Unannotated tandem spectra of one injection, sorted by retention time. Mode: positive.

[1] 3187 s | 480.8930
dominant: m/z 469.250
intermediate: m/z 400.179; 474.938
minor: m/z 221.135; 251.837; 265.122; 283.156; 319.905; 341.740; 364.823; 385.961; 460.939; 462.452; 463.301; 470.402; 471.846; 472.812; 478.522

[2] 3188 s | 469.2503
dominant: m/z 199.236; 221.270; 243.115; 300.292; 329.698; 459.051
intermediate: m/z 243.882; 265.276; 270.980; 274.258; 285.775; 314.998; 315.669; 320.209; 341.888; 357.034; 363.863; 461.955

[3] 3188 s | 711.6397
dominant: m/z 703.190
intermediate: m/z 341.964; 357.290; 590.943; 591.614; 659.193
minor: m/z 177.190; 221.167; 251.853; 265.218; 273.810; 309.236; 363.776; 385.967; 407.714; 680.969; 681.759; 694.834

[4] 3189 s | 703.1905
dominant: m/z 341.696; 408.154; 590.981; 681.247
intermediate: m/z 177.216; 282.165; 309.247; 313.171; 319.910; 326.404; 342.353; 357.290; 363.800; 386.107; 591.839; 605.849; 659.619; 683.626

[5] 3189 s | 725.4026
dominant: m/z 715.914; 716.751
intermediate: m/z 221.207; 590.941; 591.623
minor: m/z 251.905; 265.203; 295.858; 309.207; 339.309; 354.768; 376.984; 383.264; 398.729; 672.712; 694.142; 706.937; 714.326

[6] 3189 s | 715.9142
dominant: m/z 590.997
intermediate: m/z 221.255; 230.093; 265.278; 339.270; 671.906; 694.200; 697.512
minor: m/z 327.395; 354.911; 377.053; 398.787; 463.290; 550.662; 591.726; 672.566; 677.352; 707.616

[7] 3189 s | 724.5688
dominant: m/z 591.103
intermediate: m/z 251.734; 273.783; 377.025; 694.329; 715.233; 716.014; 716.716
minor: m/z 265.203; 309.330; 326.395; 353.208; 354.966; 398.685; 471.770; 671.995; 707.615; 713.443

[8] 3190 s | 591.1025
dominant: m/z 133.157; 229.739; 251.768; 295.935; 353.394; 546.940; 569.055; 582.557
intermediate: m/z 239.150; 243.125; 273.826; 282.152; 295.085; 317.696; 383.928; 472.265; 538.371; 547.848

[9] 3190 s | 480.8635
dominant: m/z 469.314
intermediate: m/z 400.170
minor: m/z 97.133; 221.272; 243.246; 251.749; 320.140; 341.971; 395.465; 401.062; 459.267; 461.234; 462.246; 463.256; 464.794; 472.442; 474.708; 478.436

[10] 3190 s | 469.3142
dominant: m/z 221.217; 243.274; 300.307; 458.906
intermediate: m/z 221.922; 270.978; 285.780; 313.370; 315.272; 319.851; 329.715; 341.749; 360.346; 363.846; 385.864; 388.681; 459.536
minor: m/z 357.273

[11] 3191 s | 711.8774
dominant: m/z 591.154; 703.097
intermediate: m/z 341.785; 363.989; 703.764
minor: m/z 221.201; 265.255; 309.308; 313.280; 320.032; 357.314; 385.787; 407.979; 592.147; 659.293; 681.169; 681.881; 694.659

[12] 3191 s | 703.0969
dominant: m/z 591.103
intermediate: m/z 221.262; 295.973; 313.341; 320.127; 341.689; 363.987; 493.700; 659.132; 681.323
minor: m/z 274.001; 309.314; 326.304; 357.422; 385.693; 591.983; 592.949; 650.648

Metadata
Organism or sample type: Halalkaliarchaeum desulfuricum
Mass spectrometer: LTQ XL
Preparation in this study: Freeze-dried biomass extracted by modified Bligh-Dyer, redissolved in hexane:isopropanol:water, analysed by normal-phase HPLC-ion trap MS (LTQ XL).
Setting: hypersaline lake isolate
Material: archaeal biomass lipid extract
Title: Lipidome of archaea From Hypersaline Lakes2
